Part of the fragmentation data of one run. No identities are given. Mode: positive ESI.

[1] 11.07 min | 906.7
227.0,1000 294.9,130 362.9,255 365.1,131 430.9,120 432.9,106 441.3,104 473.2,88 498.9,249 499.9,100 566.9,396 569.4,92 576.3,109 634.9,486 702.9,338 703.9,96 704.9,88 770.9,377 838.9,181 903.6,366 904.6,189 904.7,89

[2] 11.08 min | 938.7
159.0,147 227.0,453 294.9,110 362.9,165 388.3,74 393.3,72 430.9,107 442.7,80 467.0,81 522.6,1000 523.6,309 523.8,69 524.6,140 538.2,86 556.9,71 557.8,69 599.2,141 659.2,83 660.2,89 824.0,74 863.7,72 938.5,138

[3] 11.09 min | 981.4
227.0,428 362.9,137 430.9,147 438.5,143 441.3,842 442.3,135 504.2,149 566.9,137 569.4,216 581.2,145 583.2,141 616.2,243 617.2,149 618.2,151 643.1,222 645.2,152 687.2,228 703.2,195 705.2,145 706.2,152 845.8,124 981.5,1000

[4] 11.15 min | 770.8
52.3,47 59.5,48 158.8,49 159.0,151 227.0,1000 294.9,51 299.0,61 362.9,291 364.9,61 430.9,610 431.9,61 498.9,554 499.9,101 522.6,66 566.9,368 631.5,66 631.9,64 634.9,240 702.7,75 702.9,162 770.5,51 770.8,54

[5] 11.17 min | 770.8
74.9,93 91.9,96 96.4,107 143.8,100 158.7,102 160.0,107 227.0,1000 228.0,93 318.0,122 362.9,156 363.9,142 430.9,393 441.1,118 498.9,493 566.7,113 566.9,249 567.9,102 570.9,113 631.5,100 634.9,193 635.9,98 705.5,100

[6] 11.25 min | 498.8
149.0,67 158.9,75 159.0,286 170.0,79 184.9,148 218.7,83 226.5,57 227.0,1000 229.0,56 294.7,68 294.9,99 295.0,64 362.9,109 363.9,131 366.0,60 366.9,63 430.9,60 495.6,208 496.3,68 496.3,101 496.6,148 497.3,92

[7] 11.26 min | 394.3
82.0,53 112.6,88 112.8,58 134.1,180 144.0,56 152.8,58 159.0,152 227.0,122 229.6,53 253.2,76 257.7,65 273.0,67 287.1,59 304.2,70 322.3,128 350.2,65 351.2,55 352.0,62 362.9,73 383.9,72 394.2,56 394.3,1000

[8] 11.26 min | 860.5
159.0,94 199.7,98 227.0,337 297.2,87 313.2,87 317.2,91 320.9,156 362.9,116 366.9,87 373.2,108 438.5,160 440.6,125 441.2,100 441.3,1000 442.3,154 443.3,112 453.0,89 457.8,87 490.8,96 624.8,87 634.8,87 664.7,116

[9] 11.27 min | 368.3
79.6,47 127.1,40 144.8,40 163.5,46 184.9,66 252.9,103 256.3,42 263.4,43 270.3,44 273.2,42 282.3,562 283.3,81 299.3,61 308.3,75 326.3,524 327.3,222 366.1,63 368.0,46 368.2,41 368.2,41 368.4,1000 368.4,82

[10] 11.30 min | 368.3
64.0,23 91.2,24 116.1,23 168.8,23 184.9,39 250.0,24 252.9,23 282.3,545 283.3,118 284.3,35 303.1,24 308.3,71 310.2,24 324.3,47 325.9,28 326.3,301 327.3,105 366.2,23 366.2,28 368.2,57 368.4,1000 368.4,68

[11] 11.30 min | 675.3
142.9,75 180.3,88 184.9,68 201.0,129 249.9,69 263.1,71 312.1,62 336.9,65 339.0,63 362.9,63 385.2,75 405.8,62 442.3,74 447.4,63 486.8,60 542.4,91 586.8,68 631.5,60 668.9,79 672.1,81 673.1,68 675.4,1000

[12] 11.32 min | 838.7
155.1,80 159.0,176 227.0,1000 227.0,97 294.9,219 362.9,305 430.9,802 442.9,88 497.3,80 498.9,311 560.2,103 566.9,878 567.9,98 600.4,83 634.9,653 635.9,182 672.2,79 702.9,728 770.8,144 838.5,159 838.7,97 838.8,103

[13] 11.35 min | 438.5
106.4,17 135.0,15 158.9,13 182.0,13 210.3,15 215.3,13 216.9,15 222.1,14 296.3,13 315.2,24 321.9,26 330.9,17 344.4,14 351.2,17 356.3,20 371.2,30 373.2,13 412.1,15 414.4,19 435.7,17 438.3,24 438.5,1000

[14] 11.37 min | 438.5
190.9,36 225.1,37 246.9,37 248.2,39 273.2,34 285.3,34 301.2,58 308.5,42 309.0,40 321.9,53 334.8,36 351.8,34 371.2,46 376.8,32 379.2,38 384.4,32 427.7,33 435.3,68 436.9,39 438.4,38 438.5,1000 438.8,41

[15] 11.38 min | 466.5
159.0,70 161.0,70 184.9,65 197.2,81 214.3,70 227.0,96 228.0,116 294.9,101 346.4,78 362.9,74 391.3,65 391.4,72 399.2,81 407.2,79 428.3,79 464.5,92 466.5,1000

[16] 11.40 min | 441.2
91.0,9 194.9,9 215.3,13 238.9,12 262.9,10 284.3,9 315.2,34 329.2,10 339.4,9 371.2,30 392.1,9 421.7,12 427.9,11 438.2,10 438.3,9 438.4,10 438.5,424 439.3,19 439.5,284 441.2,12 441.3,1000

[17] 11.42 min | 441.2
118.6,17 159.0,24 186.3,14 284.3,14 306.9,22 315.0,14 315.2,14 322.4,15 328.4,14 338.7,14 340.9,15 343.4,14 371.2,32 386.0,15 429.8,16 429.9,14 437.0,16 438.5,387 439.5,369 441.0,15 441.3,1000 441.5,16

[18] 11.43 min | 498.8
157.0,66 159.0,418 181.7,69 193.1,83 193.8,67 227.0,1000 241.2,71 249.2,81 252.9,66 255.3,75 294.9,180 298.1,85 310.2,75 320.0,72 320.9,66 362.9,296 450.5,72 495.6,350 495.8,100 496.3,160 496.6,103 496.8,83

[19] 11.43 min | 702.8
62.3,106 65.9,92 143.0,85 159.0,507 184.9,106 227.0,861 228.0,135 320.9,92 362.9,174 430.9,1000 431.9,85 498.9,232 566.9,297 567.9,103 569.4,128 621.7,101 631.5,101 632.5,142 699.0,130 699.5,174 702.7,135 702.9,131

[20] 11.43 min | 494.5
141.0,63 152.1,55 159.0,120 210.1,54 215.8,71 223.9,70 225.7,55 227.0,484 256.3,63 307.2,63 320.9,50 328.9,69 344.1,57 362.9,94 389.1,58 454.8,77 462.9,51 491.3,51 492.5,51 494.3,62 494.3,51 494.6,1000

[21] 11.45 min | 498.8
94.0,92 100.2,68 153.4,93 159.0,470 168.3,66 182.9,64 184.9,58 199.5,74 227.0,1000 243.9,59 294.9,69 295.1,65 362.3,74 362.9,288 387.8,68 430.9,65 456.3,62 495.6,164 496.3,124 496.6,90 497.3,72 498.6,78

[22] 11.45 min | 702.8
91.0,79 114.8,70 142.9,146 159.0,639 227.0,896 265.0,86 362.9,69 362.9,298 419.3,72 430.9,1000 431.9,117 498.9,402 541.9,70 559.4,72 566.9,126 569.4,86 631.5,114 634.9,100 670.5,81 687.7,78 699.5,103 702.9,97

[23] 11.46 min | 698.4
159.0,263 216.9,86 227.0,1000 294.9,88 302.5,90 311.3,203 312.3,88 347.2,96 354.9,86 358.3,98 362.9,169 371.2,92 430.9,500 488.8,108 498.9,124 504.3,102 566.9,173 567.9,215 631.5,143 664.4,94 669.5,98 698.5,137

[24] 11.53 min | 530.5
55.0,59 63.7,50 109.7,50 160.1,82 195.0,54 198.8,51 227.0,456 242.9,61 275.1,65 294.9,61 352.9,62 430.4,52 497.3,51 498.9,69 498.9,65 527.1,52 527.4,67 527.5,55 528.4,50 528.5,54 530.4,62 530.5,1000

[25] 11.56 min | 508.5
91.0,37 227.0,49 238.9,34 248.0,48 254.1,37 255.2,30 256.3,88 256.3,32 266.3,34 284.3,78 338.6,36 340.4,31 373.2,36 420.7,39 441.3,133 442.9,29 466.1,32 506.4,32 506.5,31 506.6,44 508.2,30 508.5,1000

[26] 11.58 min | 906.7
159.0,236 227.0,1000 362.9,345 430.9,386 492.3,285 498.9,294 520.3,298 521.3,176 548.3,159 566.9,414 576.3,140 607.3,140 634.9,388 660.3,167 661.3,236 702.9,191 703.9,234 770.9,260 838.8,210 903.6,496 904.6,167 906.6,150

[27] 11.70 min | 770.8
51.8,86 142.9,92 159.0,182 165.2,87 227.0,1000 340.2,74 362.9,224 385.2,77 395.2,79 430.9,271 431.9,74 498.9,386 502.9,74 566.9,284 568.8,76 631.5,87 631.6,74 632.5,103 634.9,232 704.6,111 705.6,136 770.8,101

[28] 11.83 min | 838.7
159.0,234 227.0,1000 228.0,124 294.9,87 362.9,324 363.9,83 430.9,582 431.9,98 432.9,104 498.9,349 566.9,776 634.9,367 635.9,84 702.9,696 703.9,146 704.6,172 705.6,90 767.5,99 768.5,73 770.8,96 838.5,87 838.8,94

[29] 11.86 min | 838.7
159.0,162 173.1,77 227.0,1000 294.9,120 362.9,418 363.9,157 430.9,571 431.9,99 498.9,329 566.9,835 567.9,70 631.5,85 634.9,358 702.9,556 703.9,70 704.6,158 704.9,71 705.6,69 770.9,205 836.7,80 838.6,71 838.8,123

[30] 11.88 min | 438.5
139.0,18 158.3,25 201.0,18 242.3,19 265.6,25 281.1,17 301.2,18 314.3,18 345.5,21 366.4,23 371.2,60 372.2,21 377.2,19 378.9,22 385.6,18 393.2,18 400.4,18 419.8,20 436.3,18 438.2,20 438.3,31 438.5,1000

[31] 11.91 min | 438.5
214.3,33 227.0,41 251.7,34 292.7,36 301.2,41 304.4,31 305.2,34 318.0,35 322.9,32 348.3,49 358.1,31 370.2,41 371.2,55 372.2,34 375.0,40 386.8,33 390.7,38 391.3,38 400.7,35 424.7,35 438.5,1000 438.6,32

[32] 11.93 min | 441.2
172.8,67 238.9,80 244.3,73 254.9,83 286.8,71 295.0,62 308.3,64 311.3,50 315.1,61 371.2,64 372.1,64 438.5,67 438.5,578 439.2,76 439.5,62 439.5,429 441.3,1000 441.4,62

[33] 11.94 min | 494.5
80.0,36 150.8,43 159.0,47 179.5,41 227.0,305 254.3,36 270.3,50 271.3,53 294.9,36 298.3,48 326.9,43 355.7,36 362.9,72 373.7,36 394.3,36 404.6,41 419.3,35 430.9,85 450.9,40 451.8,45 457.4,36 494.6,1000

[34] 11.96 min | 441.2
99.3,15 149.4,16 175.0,16 182.7,15 194.7,18 204.8,18 223.2,19 315.2,23 357.2,17 371.2,47 372.2,18 375.0,17 383.3,16 399.0,18 430.0,17 433.1,18 438.5,362 439.3,18 439.5,362 441.2,22 441.3,1000 441.5,25

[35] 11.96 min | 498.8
66.8,62 71.8,60 159.0,238 176.3,65 210.9,80 227.0,1000 231.4,68 241.3,63 252.9,72 294.9,104 320.9,83 362.9,213 364.9,63 427.9,65 429.0,77 430.9,177 431.9,62 495.6,327 496.3,130 496.6,172 496.8,134 497.3,119

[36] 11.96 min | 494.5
62.2,40 138.8,69 213.1,41 226.9,269 242.8,41 243.1,44 243.3,49 270.1,43 270.3,50 271.3,42 294.9,131 298.3,42 362.9,92 431.5,41 447.8,43 453.5,44 453.8,57 476.3,56 489.7,46 489.8,61 492.5,46 494.6,1000

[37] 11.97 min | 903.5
159.0,356 179.2,108 227.0,1000 294.9,145 460.2,110 474.2,114 493.2,114 498.9,192 515.2,114 520.2,224 548.3,110 566.9,114 575.3,192 576.3,159 634.9,126 660.3,126 661.3,209 702.9,126 770.8,317 886.5,141 887.6,143 903.6,698

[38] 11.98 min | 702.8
46.7,57 87.3,63 159.0,396 227.0,1000 228.0,96 292.2,59 294.9,162 295.0,63 314.3,67 362.9,144 429.1,57 430.9,812 431.9,142 432.9,85 498.9,108 566.9,188 631.5,75 634.9,72 665.9,59 670.5,59 700.5,58 703.0,63

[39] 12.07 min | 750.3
159.0,177 233.1,74 242.9,59 251.1,69 320.9,84 362.9,114 430.9,89 480.4,77 678.6,90 679.6,88 693.3,74 694.3,96 695.4,78 709.4,1000 709.5,62 710.4,440 711.4,531 712.4,176 746.8,200 747.6,84 747.8,154 750.4,71

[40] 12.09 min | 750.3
160.0,39 227.0,96 294.9,67 298.9,38 363.9,41 430.9,50 442.9,36 463.1,40 540.3,45 619.4,35 693.3,53 695.3,46 709.4,1000 710.4,535 711.4,480 712.4,201 713.4,72 714.1,37 745.9,38 746.8,112 747.8,95 750.4,43

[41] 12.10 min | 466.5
91.0,90 227.0,99 227.9,73 239.1,92 243.3,75 253.4,80 294.0,67 380.7,75 427.4,84 430.9,80 463.8,69 464.5,55 464.8,113 466.3,78 466.5,1000 466.6,98

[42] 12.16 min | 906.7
159.0,144 227.0,1000 362.9,323 430.9,339 473.2,157 519.2,154 520.2,252 521.3,171 537.2,154 548.3,164 566.9,177 575.3,316 606.3,180 634.9,202 635.9,202 661.3,205 663.3,169 702.9,251 770.8,172 838.8,166 903.6,353 904.6,353

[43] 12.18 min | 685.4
685.3,6 685.4,5 685.4,1000

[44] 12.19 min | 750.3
685.4,90 686.4,27 693.4,69 694.4,26 709.4,1000 710.4,453 711.4,536 712.4,184 713.4,70 746.8,21 750.4,21

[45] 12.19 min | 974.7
159.0,202 227.0,1000 228.0,150 251.2,118 294.9,268 309.1,215 362.9,757 430.9,458 498.9,136 566.9,288 583.6,120 587.8,118 631.5,177 685.4,152 702.9,433 731.3,129 770.9,308 838.8,354 852.5,131 888.3,118 906.8,141 911.6,122

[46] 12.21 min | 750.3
685.4,75 686.4,27 709.4,1000 710.4,426 711.4,460 712.4,169 713.4,35

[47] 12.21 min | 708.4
227.0,57 289.1,46 345.2,92 346.2,48 362.1,46 383.1,66 439.2,270 440.2,108 495.3,1000 496.3,247 497.3,44 551.3,419 552.3,127 553.3,73 607.4,160 608.4,86 663.5,446 664.5,305 665.5,89 704.4,54 705.6,72 708.5,548

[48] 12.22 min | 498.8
54.5,56 83.8,54 91.0,88 159.0,271 195.9,54 217.1,58 226.5,73 226.7,53 227.0,1000 229.0,178 294.9,84 296.9,64 362.9,288 376.6,60 430.9,152 453.3,53 467.3,62 495.5,58 495.6,161 496.3,80 496.6,61 497.3,58

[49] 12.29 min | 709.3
159.0,116 227.0,206 430.9,86 439.2,145 440.2,63 495.3,632 496.3,169 551.3,216 552.3,132 553.3,76 607.4,105 663.5,1000 664.5,358 665.5,103 705.4,170 705.5,72 706.4,121 706.8,61 707.4,68 707.5,69 709.4,175 709.5,524

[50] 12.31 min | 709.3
147.1,111 159.0,127 227.0,354 430.9,132 431.9,122 437.2,98 439.2,142 495.3,441 496.3,111 497.3,95 551.3,164 552.3,158 607.4,132 608.4,105 663.5,1000 664.5,589 665.5,92 704.4,161 705.4,323 706.4,417 709.4,186 709.5,940

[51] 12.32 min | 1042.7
159.0,152 189.1,111 227.0,1000 228.0,125 257.0,111 294.9,179 325.7,111 362.9,760 363.9,118 406.4,118 430.9,401 431.9,109 533.4,111 566.9,177 702.9,131 770.8,154 770.8,209 815.3,111 838.8,143 906.8,381 907.8,154 1042.8,134

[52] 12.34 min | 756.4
219.1,76 227.0,244 352.9,70 362.9,115 410.1,73 488.9,73 595.2,72 684.9,85 685.4,139 686.4,121 687.4,105 710.8,69 710.9,75 711.4,975 712.2,69 712.4,1000 713.4,435 714.4,87 730.4,75 752.4,91 753.4,148 756.5,216

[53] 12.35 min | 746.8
159.0,34 201.0,22 227.0,45 243.9,33 251.1,28 352.9,24 430.9,23 653.3,32 654.3,25 654.4,22 693.3,43 695.4,22 709.4,1000 710.4,466 711.4,141 743.6,20 746.9,44

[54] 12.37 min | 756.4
159.0,140 197.8,99 227.0,230 227.0,147 228.0,162 263.1,85 263.2,123 438.5,110 441.3,92 488.9,136 621.4,130 685.3,118 685.4,116 691.0,88 711.4,1000 712.4,550 713.4,289 714.4,143 753.4,125 754.4,114 754.7,99 756.5,153

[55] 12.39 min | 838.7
159.0,183 199.1,50 227.0,1000 229.0,120 294.9,127 362.9,259 430.9,556 498.9,240 499.9,52 559.2,53 566.9,766 567.9,128 568.9,73 634.9,252 635.0,59 635.9,80 702.9,487 703.9,165 704.9,71 770.8,177 838.6,66 838.9,49

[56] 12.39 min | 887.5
108.0,115 159.0,157 226.3,113 227.0,443 243.9,129 332.2,176 333.2,141 430.9,254 514.9,111 531.2,229 532.2,314 533.3,150 549.2,166 591.3,688 592.3,337 608.3,233 609.3,464 610.3,150 870.6,141 884.7,291 885.7,219 887.6,1000

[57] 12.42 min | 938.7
159.0,170 160.0,109 227.0,1000 294.9,103 362.9,310 430.9,216 498.9,201 522.6,149 555.2,103 557.3,117 634.9,214 635.9,117 659.2,126 660.2,187 661.2,111 702.9,124 703.9,105 770.9,126 805.2,107 872.6,107 935.8,138 938.7,141

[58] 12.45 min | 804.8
135.6,99 146.1,1000 147.1,108 159.0,203 227.0,789 228.0,171 294.9,110 294.9,201 327.0,99 362.9,142 430.9,214 498.9,140 540.3,104 566.9,209 567.9,127 634.9,254 694.9,99 735.5,144 736.2,106 770.9,104 801.6,102 801.7,123

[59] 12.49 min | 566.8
115.9,30 159.0,223 160.0,30 227.0,1000 228.0,43 294.9,294 298.9,29 345.0,28 362.9,28 362.9,922 363.9,74 364.9,41 424.4,31 430.9,542 431.0,30 431.9,83 432.9,31 498.9,130 499.9,39 564.6,59 566.6,48 566.9,53

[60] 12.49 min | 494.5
58.5,37 60.9,47 159.0,125 187.5,39 227.0,355 242.3,43 254.3,37 271.3,37 318.8,39 362.9,137 377.3,38 378.8,43 430.9,74 453.8,48 456.1,38 459.7,42 469.8,39 492.6,67 492.8,42 494.3,41 494.6,1000 494.8,51

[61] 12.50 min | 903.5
79.1,118 227.0,1000 294.0,85 294.2,89 294.9,147 362.9,202 430.9,238 460.2,116 498.9,110 519.2,123 566.9,165 634.9,172 661.3,89 661.4,96 702.9,171 770.9,191 771.8,90 778.8,93 817.8,82 901.4,87 901.5,92 903.6,106

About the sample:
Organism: Cyanobacteria
Instrument: maXis
Preparation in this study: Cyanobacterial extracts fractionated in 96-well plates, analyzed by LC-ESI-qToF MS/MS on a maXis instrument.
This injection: method: LC-ESI-qToF MS/MS, maXis
Title: Cyanobacteria
